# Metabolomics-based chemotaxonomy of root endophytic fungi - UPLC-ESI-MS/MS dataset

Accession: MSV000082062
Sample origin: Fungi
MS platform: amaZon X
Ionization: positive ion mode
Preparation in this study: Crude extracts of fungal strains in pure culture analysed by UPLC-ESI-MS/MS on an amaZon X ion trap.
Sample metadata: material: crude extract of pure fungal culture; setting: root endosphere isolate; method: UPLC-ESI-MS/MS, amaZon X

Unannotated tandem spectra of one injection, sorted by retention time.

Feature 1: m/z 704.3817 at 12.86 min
213.048:10 350.053:41 351.010:12 391.098:10 392.982:9 423.179:8 463.091:14 477.070:15 502.208:26 503.079:10 504.164:14 532.141:9 559.262:11 560.332:13 573.200:24 574.305:10 577.195:22 578.178:12 587.411:8 600.319:9 614.350:19 615.321:74 616.284:32 617.256:16 626.305:10 628.367:9 644.264:9 645.364:8 656.300:14 657.292:21 659.394:22 684.400:23 684.584:8 685.397:100 686.420:27 687.474:34

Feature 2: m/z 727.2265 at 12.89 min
275.192:14 277.079:16 300.900:13 316.857:24 335.086:13 375.058:15 417.083:23 432.206:16 435.124:100 436.099:42 437.157:26 442.866:13 446.190:13 453.144:74 453.939:14 469.911:53 470.102:13 471.072:17 472.034:14 493.174:13 548.276:13 599.319:14 600.251:13 663.303:14 677.700:18 682.354:41 683.206:15 689.500:25 696.479:21 697.086:14 706.177:15 706.729:16 707.363:44 708.397:43 709.367:30 710.404:30

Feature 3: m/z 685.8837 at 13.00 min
349.010:24 350.933:10 361.002:6 403.067:7 405.048:17 434.116:5 460.928:6 512.312:6 516.193:7 546.385:6 557.242:39 557.396:7 558.251:11 559.241:12 561.266:7 571.307:13 587.249:10 597.289:31 598.302:16 599.356:13 600.218:7 613.460:6 638.561:10 639.573:11 640.301:6 640.511:8 641.233:7 641.430:9 648.621:11 666.268:9 666.589:100 667.656:59 668.408:30 668.628:21 669.253:7 669.572:6

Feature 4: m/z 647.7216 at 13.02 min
234.932:8 235.912:7 272.955:4 290.971:11 329.002:14 329.956:5 346.958:13 348.030:5 366.896:5 385.048:42 386.052:8 402.967:5 422.905:4 440.428:2 441.081:100 442.071:29 443.167:4 445.211:2 488.272:2 535.195:3 591.307:59 592.322:22 593.267:4 602.411:2 613.265:3 628.460:2 629.419:3

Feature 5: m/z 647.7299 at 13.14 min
189.082:2 234.940:10 245.116:3 272.934:4 288.987:2 290.905:15 310.903:4 328.985:10 330.012:4 346.975:16 348.041:3 349.014:3 350.092:2 364.220:3 367.014:6 385.046:31 386.058:10 402.955:3 441.076:100 442.107:30 443.013:3 479.097:2 480.186:3 481.046:2 485.284:4 535.247:4 536.237:4 565.087:2 591.275:52 592.247:15 593.234:5 601.303:2 628.259:3 629.206:2

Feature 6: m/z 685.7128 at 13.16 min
195.951:2 281.991:3 300.175:4 328.044:2 348.917:3 349.925:2 351.051:3 420.055:3 426.245:2 431.080:2 464.022:2 487.231:2 527.266:2 531.226:2 532.237:2 547.268:2 557.262:3 598.322:3 599.320:4 600.256:4 639.347:3 640.277:7 641.316:12 648.510:4 649.588:7 666.624:100 667.569:37 668.508:17 669.318:3 669.615:3

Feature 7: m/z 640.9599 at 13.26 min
258.865:6 270.960:17 281.084:11 283.089:100 284.127:29 322.928:8 347.272:10 358.993:8 382.897:15 383.088:10 384.147:8 395.146:6 439.054:6 440.897:10 449.210:15 481.116:13 509.209:15 513.022:9 516.054:26 517.120:8 526.113:7 547.429:11 557.085:9 557.865:13 579.209:11 581.191:13 586.115:7 594.980:15 595.248:9 596.271:9 598.650:14 609.271:7 621.553:8 622.234:28 623.277:25 639.249:11

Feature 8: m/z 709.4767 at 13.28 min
197.076:8 289.055:8 300.900:8 428.022:5 452.164:7 452.871:6 453.093:5 454.093:8 476.226:8 477.210:5 486.920:9 503.156:5 507.217:22 508.243:5 547.253:13 561.214:5 563.294:5 571.058:5 579.267:17 580.322:5 589.354:12 607.341:16 618.411:6 619.322:6 648.328:6 653.199:25 654.191:13 655.103:6 663.413:56 664.365:23 665.310:8 690.518:14 693.298:100 694.259:65 695.277:51 707.379:15

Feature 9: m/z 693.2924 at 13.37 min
211.000:12 226.933:13 283.307:6 309.137:19 353.062:9 365.024:6 393.109:16 394.050:7 407.111:8 409.072:46 409.989:8 411.083:18 419.876:14 434.993:7 437.014:35 437.989:17 467.272:6 484.259:7 505.173:100 506.243:16 507.286:13 519.191:11 534.302:6 551.251:7 563.220:14 605.474:8 613.243:6 631.334:8 647.229:11 648.303:13 651.291:7 673.271:10 674.365:13 676.163:11 676.522:7 677.491:7

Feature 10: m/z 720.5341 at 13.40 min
337.040:18 367.994:15 385.007:22 394.977:28 397.089:39 418.085:23 419.996:76 420.982:53 436.033:79 436.967:23 438.036:79 439.013:23 501.278:28 502.221:31 519.288:27 531.198:32 532.181:17 533.240:29 575.356:20 577.409:34 578.353:23 602.358:23 603.396:15 619.283:16 631.352:58 640.264:21 671.474:33 672.388:46 674.484:18 677.267:31 687.336:20 689.508:15 700.498:22 701.472:73 702.409:100 703.404:94

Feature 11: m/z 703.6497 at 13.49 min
294.004:18 347.003:22 418.969:23 422.066:22 447.015:19 503.347:15 531.252:41 533.177:26 545.255:18 549.264:16 561.320:19 563.291:17 577.366:33 578.305:28 589.373:33 590.403:26 599.381:47 601.308:76 603.205:18 605.286:17 626.179:16 627.335:46 628.282:36 629.355:28 631.300:15 642.303:42 645.384:32 657.294:85 658.425:37 659.394:22 683.566:19 684.536:24 685.412:100 686.350:18 686.582:20 687.406:41

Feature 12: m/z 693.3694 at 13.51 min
309.165:37 311.083:38 320.979:18 327.059:14 391.003:18 408.116:18 408.958:78 414.991:18 434.835:19 435.063:28 435.942:45 436.974:21 463.170:19 505.065:32 507.261:79 519.158:28 523.254:25 533.190:15 537.190:20 562.458:18 575.340:100 603.303:20 604.462:23 636.647:17 647.407:73 647.747:17 648.450:34 649.397:27 659.342:15 673.409:44 674.370:36 675.327:20 676.198:15 676.441:48 677.359:18 691.485:60
